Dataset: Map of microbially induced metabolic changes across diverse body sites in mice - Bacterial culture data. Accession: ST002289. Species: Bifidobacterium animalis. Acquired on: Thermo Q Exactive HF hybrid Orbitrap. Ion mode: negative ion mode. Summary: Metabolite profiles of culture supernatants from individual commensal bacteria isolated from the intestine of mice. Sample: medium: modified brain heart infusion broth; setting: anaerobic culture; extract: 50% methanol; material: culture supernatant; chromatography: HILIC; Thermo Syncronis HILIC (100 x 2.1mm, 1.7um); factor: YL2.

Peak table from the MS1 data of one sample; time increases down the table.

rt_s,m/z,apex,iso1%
49,228.797,1.4e4,-
49,159.886,1.2e4,-
49,174.925,1.2e4,-
49,180.865,1.1e4,-
50,315.769,2.7e4,-
50,215.845,1.6e4,-
50,106.041,1.5e4,-
50,228.852,1.4e4,-
50,178.050,1.4e4,-
50,293.174,1.3e4,-
50,131.071,6.8e4,-
50,189.920,6.4e4,-
50,454.983,4.9e4,18
50,101.941,3.6e4,-
50,127.039,3.1e4,-
50,97.931,2.8e4,-
50,187.097,2.7e4,-
50,145.930,2.0e4,-
50,83.930,1.9e4,-
50,98.024,1.1e4,-
50,179.891,1.1e4,-
50,160.918,1.1e4,-
51,125.024,7.8e4,-
51,100.926,5.9e4,6
51,138.055,5.6e4,-
51,117.055,5.2e4,-
51,329.232,4.1e4,19
51,214.107,3.3e4,-
51,198.058,2.2e4,-
51,124.040,2.1e4,-
51,173.081,1.6e4,-
52,83.025,7.8e4,-
52,145.050,7.1e4,6
52,110.024,3.8e4,-
52,143.034,1.0e4,-
53,244.847,9.9e4,-
53,162.055,2.7e4,-
53,334.743,1.2e4,-
53,269.787,1.2e4,-
53,218.824,1.0e4,-
53,140.035,5.5e4,-
53,122.024,2.5e4,-
53,289.972,1.6e4,-
53,184.061,1.6e4,-
54,214.086,2.8e4,16
54,146.927,2.0e4,-
54,225.112,1.6e4,-
54,153.030,1.5e4,-
54,380.712,1.3e4,-
55,109.029,9.0e4,-
55,100.926,6.3e4,-
55,323.097,3.5e4,-
55,84.009,3.3e4,-
55,187.097,2.7e4,-
55,100.914,2.7e4,-
55,345.078,2.5e4,-
55,245.005,2.5e4,-
55,153.019,2.4e4,-
55,305.967,2.4e4,-
55,321.885,2.2e4,-
55,323.882,1.9e4,-
55,328.956,1.8e4,-
55,219.003,1.5e4,-
55,261.977,1.4e4,-
55,101.924,1.3e4,-
55,261.970,1.2e4,-
55,150.889,1.1e4,-
55,273.058,1.0e4,-
56,183.933,9.4e4,-
56,202.964,5.0e4,-
56,201.801,4.1e4,-
56,128.959,3.9e4,-
56,171.027,3.2e4,-
56,157.967,2.6e4,-
56,300.016,2.5e4,-
56,268.079,2.5e4,-
56,139.944,1.6e4,-
56,87.008,1.6e4,-
56,246.846,1.2e4,-
56,362.930,1.2e4,-
56,345.014,1.1e4,-
56,360.932,1.1e4,-
56,128.035,7.6e4,5
56,146.938,6.3e4,-
56,197.044,3.3e4,-
56,309.144,2.2e4,-
56,118.924,1.9e4,-
56,185.962,1.5e4,-
56,283.074,1.4e4,-
56,244.849,1.1e4,-
56,126.019,1.0e4,-
57,190.927,9.9e4,3
57,200.128,9.7e4,7
57,131.034,8.2e4,-
57,163.039,7.1e4,9
57,137.035,3.3e4,-
57,297.732,3.3e4,13
57,318.206,2.6e4,22
57,193.814,1.6e4,-
57,102.956,1.5e4,-
57,172.079,1.4e4,-
57,235.925,1.2e4,-
57,84.990,1.0e4,-
58,233.048,4.6e4,10
58,295.734,2.7e4,11
58,330.103,2.0e4,13
58,144.891,1.2e4,-
58,163.060,1.2e4,-
58,71.013,1.2e4,-
59,236.816,4.9e4,-
59,100.914,3.0e4,-
59,100.926,2.8e4,-
59,253.792,2.7e4,-
59,115.897,2.4e4,-
59,137.024,2.2e4,-
59,119.034,2.0e4,-
59,232.824,1.8e4,-
59,243.898,1.7e4,-
59,255.789,1.6e4,-
59,182.988,1.6e4,-
59,255.821,1.2e4,-
59,155.011,1.2e4,-
59,153.868,4.6e4,-
59,253.049,4.5e4,18
59,235.819,3.4e4,-
59,155.865,2.8e4,-
59,201.956,2.4e4,-
59,124.040,2.0e4,-
59,197.021,1.4e4,-
59,237.816,1.3e4,-
59,257.818,1.2e4,-
60,100.926,2.3e4,-
60,110.998,1.3e4,-
61,61.988,4.1e4,-
61,194.905,2.0e4,-
62,203.001,3.8e4,8
62,143.951,1.6e4,-
62,188.985,6.0e4,6
62,169.834,2.3e4,-
63,134.864,5.3e4,-
63,118.004,5.0e4,-
63,157.011,4.8e4,-
63,155.873,4.3e4,-
63,59.013,2.3e4,-
63,136.862,2.3e4,-
63,100.926,1.6e4,-
63,172.946,1.6e4,-
63,111.041,1.6e4,-
63,189.949,1.5e4,-
63,157.870,1.2e4,-
64,132.867,9.3e4,-
64,224.802,3.5e4,-
64,100.914,2.7e4,-
64,171.831,2.2e4,-
64,110.998,1.5e4,-
64,247.808,1.2e4,-
64,226.801,1.1e4,-
65,134.865,3.9e4,-
65,146.927,2.0e4,-
65,157.871,1.7e4,-
65,359.032,1.6e4,14
65,93.009,1.4e4,-
65,259.107,1.1e4,-
66,115.039,2.8e4,-
66,179.055,9.3e4,7
66,94.004,6.4e4,4
66,73.029,2.4e4,-
66,100.926,2.1e4,-
66,215.972,1.7e4,-
66,112.016,1.4e4,-
66,290.175,1.3e4,24
66,97.029,1.1e4,-
67,146.927,2.1e4,-
67,109.999,1.0e4,-
68,100.953,2.1e4,-
69,90.009,6.0e4,-
69,428.184,2.6e4,-
69,100.926,2.1e4,-
69,83.025,2.6e4,-
69,186.113,2.5e4,9
69,133.050,1.5e4,-
69,151.947,1.5e4,-
70,131.034,5.8e4,6
70,102.985,3.3e4,-
70,84.009,2.3e4,-
71,440.967,1.6e4,22
72,100.926,2.3e4,-
72,276.123,1.3e4,-
73,143.034,1.8e4,-
75,269.044,2.4e4,16
75,95.025,2.0e4,-
76,83.025,4.5e4,-
77,262.143,2.3e4,-
78,111.008,1.7e4,-
78,244.920,1.2e4,-
78,144.996,1.2e4,-
78,212.038,1.4e4,-
79,314.833,1.0e4,-
80,83.025,4.8e4,-
80,100.914,1.9e4,-
